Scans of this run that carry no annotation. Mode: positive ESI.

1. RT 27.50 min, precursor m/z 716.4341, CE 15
699.4060:100 480.7352:80 470.5097:77 479.2010:71 346.7487:68 664.7433:59 699.4236:58 287.1506:56 707.0404:55 426.4713:50

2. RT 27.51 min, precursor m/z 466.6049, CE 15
435.1520:100 94.1066:99 89.0626:75 199.1021:74 327.6512:69 382.8185:63 443.9311:60 390.1944:59 343.4212:57 200.0702:54

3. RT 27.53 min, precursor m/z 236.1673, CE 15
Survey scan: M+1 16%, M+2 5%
133.1053:100 141.8478:84 104.0750:82 173.1249:82 115.1399:70 87.0613:67 118.0792:64 193.8896:64 192.2388:60 199.8198:60

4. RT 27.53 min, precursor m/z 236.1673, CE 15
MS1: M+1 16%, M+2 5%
158.0831:100 87.0630:96 117.0744:94 124.8834:64 89.0895:62 162.0901:62 194.0904:58 216.2141:46 89.0441:44 115.0581:42

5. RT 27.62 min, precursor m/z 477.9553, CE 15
133.0872:100 142.9617:45 335.8452:43 468.7856:36 207.9971:35 147.0519:30 321.9220:29 336.7450:28 294.7916:27 170.1711:27

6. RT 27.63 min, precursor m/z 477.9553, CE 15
291.9679:100 163.0002:78 445.8026:54 324.8147:52 428.1887:49 91.0573:48 90.0637:38 216.0695:31 292.8266:28 367.6808:28

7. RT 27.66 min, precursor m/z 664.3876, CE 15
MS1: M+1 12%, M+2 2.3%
97.0652:100 645.7641:86 431.7578:85 241.1854:78 334.1399:75 450.4412:74 656.8832:74 441.0286:68 94.0319:59 133.0880:58

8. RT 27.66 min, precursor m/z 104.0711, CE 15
78.1958:100 84.2736:68

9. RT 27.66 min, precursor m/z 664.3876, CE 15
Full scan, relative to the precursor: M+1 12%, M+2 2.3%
155.0732:100 285.1343:94 389.1912:85 463.7921:78 113.0614:76 647.3471:68 419.2255:67 656.3809:65 560.4898:61 411.4670:60

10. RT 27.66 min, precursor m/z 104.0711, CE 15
77.8194:100

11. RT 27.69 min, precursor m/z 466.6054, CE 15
429.8799:100 133.8729:68 413.1281:66 450.8776:61 173.1163:57 395.1848:54 106.9163:50 57.0717:48 277.1868:46 426.7918:44

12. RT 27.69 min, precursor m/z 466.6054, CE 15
372.3214:100 267.0235:64 414.2840:36 105.0702:34 121.0665:33 400.0091:33 337.2439:32 407.8833:29 128.9856:29 410.1847:28

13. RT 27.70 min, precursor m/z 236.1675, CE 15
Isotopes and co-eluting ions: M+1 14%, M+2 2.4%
77.0056:100 163.0428:66 176.0699:61 87.0634:46 208.7920:45 135.0446:42 91.0242:36 149.0641:30 126.0930:29 104.9678:25

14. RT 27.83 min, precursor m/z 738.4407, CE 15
729.9370:100 730.4286:90 693.6648:89 395.9399:78 378.7174:67 529.4037:63 290.8908:62 721.4218:60 177.1137:59 271.1136:58

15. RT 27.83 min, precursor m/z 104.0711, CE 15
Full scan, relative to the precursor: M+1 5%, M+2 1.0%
103.5024:100

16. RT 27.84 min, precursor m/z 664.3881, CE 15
89.0611:100 133.0880:62 403.9862:60 73.0305:45 328.8488:43 107.0705:36 441.2283:31 411.2181:29 133.0831:28 509.2426:28

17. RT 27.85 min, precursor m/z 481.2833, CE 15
231.7683:100 294.1503:72 207.1301:61 389.6764:49 293.2888:45 316.9610:44 430.7852:41 191.9561:39 445.6549:37 143.9123:36

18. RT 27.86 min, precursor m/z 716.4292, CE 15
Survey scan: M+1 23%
460.9399:100 526.2856:83 517.0212:82 707.9688:76 707.9125:73 239.1443:67 283.1736:65 321.0899:61 360.2274:58 409.9118:56

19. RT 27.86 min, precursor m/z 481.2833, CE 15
460.2037:100 157.9958:85 229.1428:83 331.1775:69 151.0989:63 199.1305:56 326.1331:49 439.8779:47 114.1285:46 300.0957:46

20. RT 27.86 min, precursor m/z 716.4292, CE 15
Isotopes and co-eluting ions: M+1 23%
501.0846:100 580.3370:77 693.6142:65 716.4380:54 698.9261:48 494.2166:46 347.9135:44 707.9218:43 620.5785:42 99.0442:32

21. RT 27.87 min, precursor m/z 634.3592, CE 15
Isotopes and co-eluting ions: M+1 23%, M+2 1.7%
623.1416:100 111.0451:91 359.6950:91 249.8210:86 133.0868:69 451.9658:52 271.2112:46 589.8378:39 547.2327:38 529.5042:37

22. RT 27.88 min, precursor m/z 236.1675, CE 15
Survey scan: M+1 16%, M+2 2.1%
115.0964:100 61.0097:67 218.9828:35 148.1139:33 105.0373:31 171.1227:31 145.0630:27 104.0701:22 59.0336:15 160.0843:15

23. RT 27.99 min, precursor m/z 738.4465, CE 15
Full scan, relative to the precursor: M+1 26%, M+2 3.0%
430.3371:100 730.4280:98 555.3546:95 103.0063:92 133.8203:92 300.9336:79 265.8643:76 227.0650:75 388.9442:73 293.3378:71

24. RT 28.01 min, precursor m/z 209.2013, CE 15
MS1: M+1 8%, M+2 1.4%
209.2025:100 193.1686:36 123.0925:24 153.1410:21 194.1792:16 64.0478:13 112.1446:13 194.1544:10 178.1200:9 122.0856:9

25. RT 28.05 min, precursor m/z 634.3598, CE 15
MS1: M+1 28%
291.7077:100 389.6632:84 431.7303:61 581.3285:60 442.7833:56 506.8652:52 177.1119:50 603.3361:48 429.4849:47 247.1933:40

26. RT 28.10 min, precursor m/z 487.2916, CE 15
305.7073:100 97.0642:85 378.8079:85 327.7003:76 314.2976:75 312.0120:72 181.1231:69 247.1077:65 410.0571:61 72.0817:58

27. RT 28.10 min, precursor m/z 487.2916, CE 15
182.1365:100 219.1211:91 421.4452:81 445.6732:69 312.7771:68 405.9591:68 448.9048:66 174.1873:63 89.0627:57 210.9184:54

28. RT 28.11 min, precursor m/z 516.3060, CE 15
112.8971:100 490.7214:94 288.0636:84 403.8607:80 199.1351:77 177.1097:72 412.4645:70 193.1343:66 428.6615:63 435.3531:63

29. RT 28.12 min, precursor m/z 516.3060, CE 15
484.1365:100 133.0867:69 137.0611:61 324.1911:56 209.1134:55 274.1233:47 504.6537:45 235.1624:43 81.0114:40 159.0407:39

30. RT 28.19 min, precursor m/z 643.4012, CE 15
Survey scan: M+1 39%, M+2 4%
133.0863:100 458.2868:76 238.8847:70 177.1119:64 89.0598:62 384.8406:60 472.2626:60 534.7931:58 496.1703:53 289.0746:51

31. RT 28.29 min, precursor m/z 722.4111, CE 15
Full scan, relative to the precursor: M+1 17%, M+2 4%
331.3772:100 133.0850:97 670.6368:96 137.0612:80 455.8444:77 720.2119:76 584.2336:70 489.9073:69 68.0856:68 582.8840:68

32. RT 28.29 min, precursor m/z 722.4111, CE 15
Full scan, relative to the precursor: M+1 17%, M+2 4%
334.2526:100 642.8869:54 452.4154:50 706.8871:46 529.8236:44 90.0648:42 711.7605:34 400.2101:33 589.3439:30 609.5632:30

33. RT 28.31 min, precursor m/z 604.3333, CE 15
199.1368:100 331.3681:81 586.0258:73 216.1118:52 598.2734:51 554.2637:50 199.1447:50 319.8955:47 515.5812:45 54.9384:42

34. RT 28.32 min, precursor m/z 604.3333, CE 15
438.8079:100 528.4221:59 528.5901:58 474.8665:57 331.0432:54 199.1305:46 323.0797:45 377.7047:45 452.1946:44 462.9989:43

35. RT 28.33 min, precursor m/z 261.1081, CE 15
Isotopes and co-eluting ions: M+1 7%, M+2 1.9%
106.0649:100 203.0854:76 117.0701:75 197.1051:55 187.1086:47 220.1257:47 133.1008:44 172.0982:44 215.0952:44 128.0584:36

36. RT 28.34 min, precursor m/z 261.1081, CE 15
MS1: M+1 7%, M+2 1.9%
190.1560:100 114.9532:93 205.0686:93 95.0577:88 217.1182:88 104.0644:83 170.1082:83 118.0678:73 220.2075:73 74.0883:68

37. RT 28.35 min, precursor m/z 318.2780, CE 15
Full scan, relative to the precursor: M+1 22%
226.2173:100 285.1826:88 135.0560:60 227.2125:53 250.0234:47 176.0564:44 211.0988:43 65.0408:39 164.1047:34 219.1288:34

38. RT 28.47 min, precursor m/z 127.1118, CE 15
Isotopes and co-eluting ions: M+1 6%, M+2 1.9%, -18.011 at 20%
111.8421:100 86.9974:98 64.9226:91 107.8506:66 117.1211:52 101.0435:48 88.9934:40 61.0056:29 54.0157:26 119.8685:19

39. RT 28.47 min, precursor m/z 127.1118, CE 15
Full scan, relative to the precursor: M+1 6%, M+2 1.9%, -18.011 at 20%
101.2445:100 102.1260:50

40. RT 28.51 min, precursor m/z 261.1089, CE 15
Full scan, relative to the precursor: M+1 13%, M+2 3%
68.9382:100 217.2307:83 231.8848:73 67.9895:71 156.0752:61 112.0341:60 112.9929:54 94.0724:49 163.9678:49 89.0054:45

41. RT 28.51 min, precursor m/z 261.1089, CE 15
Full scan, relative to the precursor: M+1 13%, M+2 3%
125.0620:100 220.1298:67 145.0996:47 191.0832:42 211.2591:29 153.0565:25 199.1160:21 248.2416:19 129.0725:17 130.0664:16

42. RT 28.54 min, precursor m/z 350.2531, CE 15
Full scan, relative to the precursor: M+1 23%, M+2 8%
179.0723:100 110.8651:97 115.0943:78 277.1261:73 333.1934:60 135.1625:51 116.0969:51 141.0684:49 79.0549:45 165.0862:45

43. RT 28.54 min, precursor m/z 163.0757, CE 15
77.0424:100 105.0345:70 92.0264:39 79.0552:35 106.0368:27 150.1157:24

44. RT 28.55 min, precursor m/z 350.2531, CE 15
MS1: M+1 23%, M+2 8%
115.0201:100 236.1165:81 305.2468:77 169.0646:69 142.0746:65 275.1677:56 115.0945:49 145.1037:46 171.1189:46 216.1432:41

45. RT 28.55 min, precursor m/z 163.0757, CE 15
105.0322:100 153.0643:89 133.0280:55 106.0351:39 147.0671:36 106.0666:34 107.0497:34 107.0881:32

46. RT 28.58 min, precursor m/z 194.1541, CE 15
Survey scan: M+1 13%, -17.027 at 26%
135.0449:100 137.9450:69 103.1401:48 117.8460:45 86.8664:44 124.1109:44 72.0520:42 180.9776:37 178.0812:33 133.0268:32

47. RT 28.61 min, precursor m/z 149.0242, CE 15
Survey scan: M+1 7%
116.1845:100 60.6941:71 145.5991:69 112.6661:62 108.8173:46 103.0551:31

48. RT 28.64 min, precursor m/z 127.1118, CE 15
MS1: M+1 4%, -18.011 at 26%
59.9654:100 116.0605:42 72.8780:40 123.0023:31 77.0405:27 69.0634:27 92.9802:23 89.0482:23 82.0491:22 120.1128:20

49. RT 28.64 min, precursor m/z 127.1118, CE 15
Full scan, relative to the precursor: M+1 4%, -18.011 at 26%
100.5925:100 64.2772:87 113.3759:49 106.5209:40 91.9570:34 74.3839:32

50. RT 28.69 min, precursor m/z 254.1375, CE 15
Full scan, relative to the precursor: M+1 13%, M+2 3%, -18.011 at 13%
132.8271:100 172.9765:99 106.9931:91 124.0751:88 189.0450:81 247.7469:76 96.9771:73 112.9664:69 168.1116:69 70.0295:67

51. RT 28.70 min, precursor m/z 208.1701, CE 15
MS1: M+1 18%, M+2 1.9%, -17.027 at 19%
208.1675:100 189.2371:74 78.0204:70 61.0179:54 135.0806:49 193.1233:46 197.8264:43 184.0651:40 123.0496:36 149.0257:34

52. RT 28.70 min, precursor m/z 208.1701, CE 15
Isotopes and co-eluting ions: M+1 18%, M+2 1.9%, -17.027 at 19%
208.1701:100 149.0289:30 136.0777:26 193.1446:22 150.0254:21 156.0926:19 192.1364:19 133.1011:18 179.0862:18 137.0818:16

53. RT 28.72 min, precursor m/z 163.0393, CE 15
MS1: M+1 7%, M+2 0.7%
163.0416:100 106.0374:67 135.0453:64 92.0260:50 105.0343:32 120.0801:30 77.0432:24

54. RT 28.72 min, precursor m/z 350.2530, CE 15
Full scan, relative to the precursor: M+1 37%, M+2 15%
105.0750:100 264.2780:94 115.0939:85 340.6910:73 59.0329:72 294.1877:65 115.0985:63 233.0911:61 276.1634:58 87.0639:56

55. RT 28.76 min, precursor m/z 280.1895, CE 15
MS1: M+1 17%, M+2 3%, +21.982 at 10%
179.1084:100 280.1907:71 263.1592:36 201.0479:32 224.1265:25 119.0866:22 151.1012:22 155.0475:22 177.1597:22 159.0953:22

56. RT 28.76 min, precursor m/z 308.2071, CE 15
262.1797:100 194.1215:41 206.1148:37 189.1140:34 149.0977:34 107.0384:33 159.1156:32 131.0823:32 272.1606:32 191.1009:30

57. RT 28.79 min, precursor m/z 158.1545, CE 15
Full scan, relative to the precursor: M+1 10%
68.9726:100 54.0557:92 143.0719:65 139.9586:59 143.1200:56 108.1287:50 117.9936:47 145.0391:42 62.9730:41 141.8738:40

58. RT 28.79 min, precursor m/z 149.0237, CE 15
146.0669:100 77.0402:66 93.0471:45 54.9902:43 103.0523:40 119.0858:38

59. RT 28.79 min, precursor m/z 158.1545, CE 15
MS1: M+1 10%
129.0727:100 115.0538:99 128.0615:51 91.0541:46 144.0581:38 143.0697:31 103.0522:25 118.0440:22 116.0572:19 59.9740:14

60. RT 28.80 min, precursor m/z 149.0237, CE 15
123.0453:100

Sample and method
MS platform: Waters SYNAPT G2-S
